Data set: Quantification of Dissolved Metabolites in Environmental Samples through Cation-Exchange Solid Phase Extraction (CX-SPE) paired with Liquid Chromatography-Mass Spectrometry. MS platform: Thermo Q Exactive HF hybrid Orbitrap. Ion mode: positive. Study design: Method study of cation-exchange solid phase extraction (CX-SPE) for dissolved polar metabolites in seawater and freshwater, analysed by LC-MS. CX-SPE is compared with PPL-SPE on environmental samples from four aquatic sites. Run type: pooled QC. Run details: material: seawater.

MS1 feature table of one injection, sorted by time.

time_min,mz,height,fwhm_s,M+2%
7.56,146.082,3.4e4,21,-
7.56,243.135,3.4e4,6,-
7.56,185.129,3.2e4,60,-
7.56,166.087,3.2e4,31,-
7.56,158.118,2.9e4,96,-
7.56,153.066,2.9e4,16,-
7.57,102.034,3.9e4,26,-
7.57,411.261,3.1e4,106,-
7.57,227.267,2.8e4,50,-
7.57,94.053,2.4e4,11,-
7.59,445.668,7.5e4,23,-
7.59,165.988,5.7e4,19,-
7.59,140.034,4.6e4,15,-
7.59,579.279,4.3e4,90,-
7.59,564.260,3.3e4,7,-
7.59,658.251,2.9e4,44,-
7.59,140.107,2.8e4,13,-
7.59,152.071,2.7e4,45,-
7.59,233.916,2.5e4,63,-
7.59,235.914,1.8e4,12,-
7.60,613.247,7.5e4,64,-
7.60,100.937,5.9e4,13,-
7.60,115.948,5.8e4,13,-
7.60,237.058,5.2e4,15,-
7.60,286.249,5.1e4,20,-
7.60,180.380,3.2e4,16,-
7.60,489.046,3.0e4,8,-
7.60,68.050,2.9e4,38,-
7.60,181.647,2.9e4,16,-
7.60,154.050,1.9e4,6,-
7.62,119.992,1.1e5,16,-
7.62,396.169,5.1e4,85,-
7.62,141.984,2.3e4,25,-
7.62,251.992,2.2e4,6,-
7.63,503.125,1.1e5,81,-
7.63,96.058,3.6e4,93,-
7.63,331.202,2.4e4,12,-
7.63,150.965,2.4e4,12,-
7.63,163.001,2.2e4,14,-
7.63,315.301,2.2e4,17,-
7.65,166.975,7.5e4,166,-
7.65,85.029,3.2e4,13,-
7.65,401.249,3.2e4,28,-
7.65,90.917,3.1e4,11,-
7.65,714.212,2.8e4,14,-
7.65,521.218,2.8e4,19,-
7.65,136.995,2.8e4,8,-
7.65,474.647,2.7e4,30,-
7.65,188.129,2.6e4,17,-
7.65,659.289,2.5e4,15,-
7.65,208.170,2.3e4,8,-
7.65,104.969,2.3e4,9,-
7.65,312.145,1.6e4,9,-
7.66,105.045,1.1e5,46,-
7.66,193.095,4.5e4,92,-
7.66,150.092,3.0e4,83,-
7.66,158.082,3.0e4,98,-
7.66,284.161,2.9e4,23,-
7.66,164.108,2.8e4,5,-
7.66,352.048,2.8e4,30,-
7.66,109.040,2.7e4,7,-
7.66,118.069,2.4e4,7,-
7.66,123.081,2.4e4,9,-
7.66,88.051,2.1e4,9,-
7.66,406.205,1.9e4,6,-
7.66,67.030,1.8e4,10,-
7.68,294.119,5.0e4,37,-
7.68,142.123,3.0e4,10,-
7.68,313.144,2.5e4,6,-
7.68,536.166,1.7e4,4,-
7.68,394.190,1.7e4,23,-
7.70,276.108,6.3e4,31,-
7.70,272.152,3.0e4,48,-
7.70,345.182,2.1e4,6,-
7.71,354.337,3.1e4,7,-
7.71,250.942,2.6e4,14,-
7.71,90.056,2.3e4,8,-
7.71,114.111,2.1e4,8,-
7.71,135.044,1.8e4,10,-
7.73,615.263,1.1e5,138,-
7.73,354.994,3.2e4,18,-
7.73,179.118,2.2e4,18,-
7.73,224.093,2.0e4,7,-
7.73,407.051,2.0e4,6,-
7.73,515.415,1.9e4,4,-
7.73,296.054,1.7e4,9,-
7.74,657.257,5.4e4,76,-
7.74,218.970,4.5e4,11,-
7.74,722.511,2.7e4,37,-
7.74,297.160,2.6e4,6,-
7.74,209.154,2.5e4,47,-
7.74,120.056,2.1e4,21,-
7.74,217.108,2.0e4,11,-
7.74,392.193,2.0e4,8,-
7.74,94.053,2.0e4,8,-
7.74,431.287,1.9e4,8,-
7.76,406.204,2.5e4,6,-
7.76,316.101,2.5e4,32,-
7.76,226.211,2.0e4,23,-
7.76,88.022,1.9e4,7,-
